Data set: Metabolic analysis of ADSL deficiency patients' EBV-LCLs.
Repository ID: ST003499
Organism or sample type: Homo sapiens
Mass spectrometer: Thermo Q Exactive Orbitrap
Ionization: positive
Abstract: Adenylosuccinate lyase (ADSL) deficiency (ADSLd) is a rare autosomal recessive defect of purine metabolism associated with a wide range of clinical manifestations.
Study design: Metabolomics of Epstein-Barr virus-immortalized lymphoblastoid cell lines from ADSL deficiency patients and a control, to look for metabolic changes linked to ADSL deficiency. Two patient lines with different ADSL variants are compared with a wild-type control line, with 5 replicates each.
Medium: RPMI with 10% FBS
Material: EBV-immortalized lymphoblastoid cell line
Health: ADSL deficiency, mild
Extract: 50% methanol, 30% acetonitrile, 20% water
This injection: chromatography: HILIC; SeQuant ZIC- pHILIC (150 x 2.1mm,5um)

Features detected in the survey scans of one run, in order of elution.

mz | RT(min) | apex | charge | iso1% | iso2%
145.050 | 4.45 | 3.1e5 | - | - | -
251.123 | 4.45 | 2.9e5 | - | - | -
140.011 | 4.45 | 2.5e5 | - | - | -
118.072 | 4.45 | 1.8e5 | - | - | -
204.105 | 4.47 | 1.6e5 | - | - | -
103.087 | 4.47 | 1.0e5 | - | - | -
300.181 | 4.47 | 8.6e4 | - | - | -
205.121 | 4.49 | 3.1e5 | - | - | -
204.201 | 4.49 | 2.4e5 | - | - | -
204.041 | 4.49 | 2.2e5 | - | - | -
780.632 | 4.49 | 1.1e5 | - | - | -
338.143 | 4.49 | 9.8e4 | - | - | -
165.102 | 4.49 | 9.5e4 | - | - | -
180.159 | 4.51 | 1.3e5 | - | - | -
179.049 | 4.51 | 9.9e4 | - | - | -
104.107 | 4.53 | 9.2e5 | - | - | -
118.073 | 4.53 | 8.2e5 | - | - | -
118.099 | 4.53 | 5.0e5 | - | - | -
118.121 | 4.53 | 3.5e5 | - | - | -
184.064 | 4.53 | 3.0e5 | - | - | -
129.066 | 4.53 | 2.9e5 | - | - | -
106.050 | 4.53 | 2.0e5 | - | - | -
152.047 | 4.53 | 1.9e5 | - | - | -
168.066 | 4.53 | 1.6e5 | - | - | -
232.128 | 4.53 | 1.2e5 | - | - | -
212.065 | 4.53 | 1.1e5 | - | - | -
156.042 | 4.53 | 1.0e5 | - | - | -
111.044 | 4.53 | 9.6e4 | - | - | -
126.091 | 4.53 | 9.5e4 | - | - | -
150.055 | 4.53 | 8.9e4 | - | - | -
247.129 | 4.53 | 8.7e4 | - | - | -
239.089 | 4.53 | 8.4e4 | - | - | -
273.134 | 4.53 | 7.7e4 | - | - | -
90.055 | 4.53 | 7.5e4 | - | - | -
118.093 | 4.55 | 3.2e5 | - | - | -
188.201 | 4.55 | 2.3e5 | - | - | -
174.113 | 4.55 | 1.8e5 | - | - | -
202.119 | 4.55 | 1.7e5 | - | - | -
434.312 | 4.55 | 1.7e5 | - | - | -
191.093 | 4.55 | 1.5e5 | - | - | -
237.196 | 4.55 | 1.0e5 | - | - | -
237.123 | 4.55 | 1.0e5 | - | - | -
310.176 | 4.55 | 1.0e5 | - | - | -
187.999 | 4.55 | 9.3e4 | - | - | -
123.040 | 4.57 | 1.2e5 | - | - | -
186.113 | 4.59 | 3.6e5 | - | - | -
98.984 | 4.59 | 3.3e5 | - | - | -
120.102 | 4.59 | 2.3e5 | - | - | -
167.082 | 4.59 | 1.8e5 | - | - | -
97.991 | 4.59 | 1.1e5 | - | - | -
107.060 | 4.59 | 1.0e5 | - | - | -
196.097 | 4.59 | 1.0e5 | - | - | -
170.129 | 4.59 | 9.9e4 | - | - | -
169.134 | 4.59 | 8.9e4 | - | - | -
140.068 | 4.62 | 6.9e5 | - | - | -
514.312 | 4.62 | 2.1e5 | - | - | -
176.139 | 4.62 | 1.7e5 | - | - | -
132.088 | 4.62 | 1.7e5 | - | - | -
132.143 | 4.62 | 1.5e5 | - | - | -
174.132 | 4.62 | 1.4e5 | - | - | -
101.060 | 4.62 | 1.4e5 | - | - | -
288.192 | 4.62 | 1.4e5 | - | - | -
184.097 | 4.62 | 1.0e5 | - | - | -
105.954 | 4.62 | 9.7e4 | - | - | -
570.456 | 4.62 | 9.6e4 | - | - | -
216.059 | 4.64 | 4.2e5 | - | - | -
282.030 | 4.64 | 1.6e5 | - | - | -
132.061 | 4.64 | 1.6e5 | - | - | -
236.113 | 4.64 | 8.6e4 | - | - | -
118.083 | 4.66 | 9.2e5 | - | - | -
291.070 | 4.66 | 6.9e5 | 1 | 19 | -
370.234 | 4.66 | 5.1e5 | - | - | -
118.072 | 4.66 | 4.4e5 | - | - | -
118.051 | 4.66 | 3.7e5 | - | - | -
460.100 | 4.66 | 3.0e5 | - | - | -
458.103 | 4.66 | 3.0e5 | - | - | -
147.076 | 4.66 | 1.9e5 | - | - | -
343.190 | 4.66 | 1.9e5 | - | - | -
118.096 | 4.66 | 1.7e5 | - | - | -
418.316 | 4.66 | 1.4e5 | - | - | -
124.059 | 4.66 | 1.4e5 | - | - | -
401.248 | 4.66 | 1.3e5 | - | - | -
180.102 | 4.66 | 1.3e5 | - | - | -
314.160 | 4.66 | 1.0e5 | - | - | -
235.165 | 4.66 | 9.6e4 | - | - | -
211.144 | 4.66 | 9.5e4 | - | - | -
176.066 | 4.68 | 2.5e5 | - | - | -
118.052 | 4.68 | 2.5e5 | - | - | -
307.044 | 4.68 | 2.3e5 | - | - | -
118.102 | 4.68 | 1.9e5 | - | - | -
212.061 | 4.68 | 9.5e4 | - | - | -
166.107 | 4.70 | 5.8e5 | - | - | -
269.088 | 4.70 | 3.3e5 | - | - | -
215.094 | 4.70 | 1.2e5 | - | - | -
462.096 | 4.70 | 1.2e5 | - | - | -
226.069 | 4.72 | 1.4e5 | - | - | -
183.102 | 4.72 | 1.1e5 | - | - | -
546.488 | 4.72 | 1.0e5 | - | - | -
126.091 | 4.72 | 9.3e4 | - | - | -
322.023 | 4.72 | 8.7e4 | - | - | -
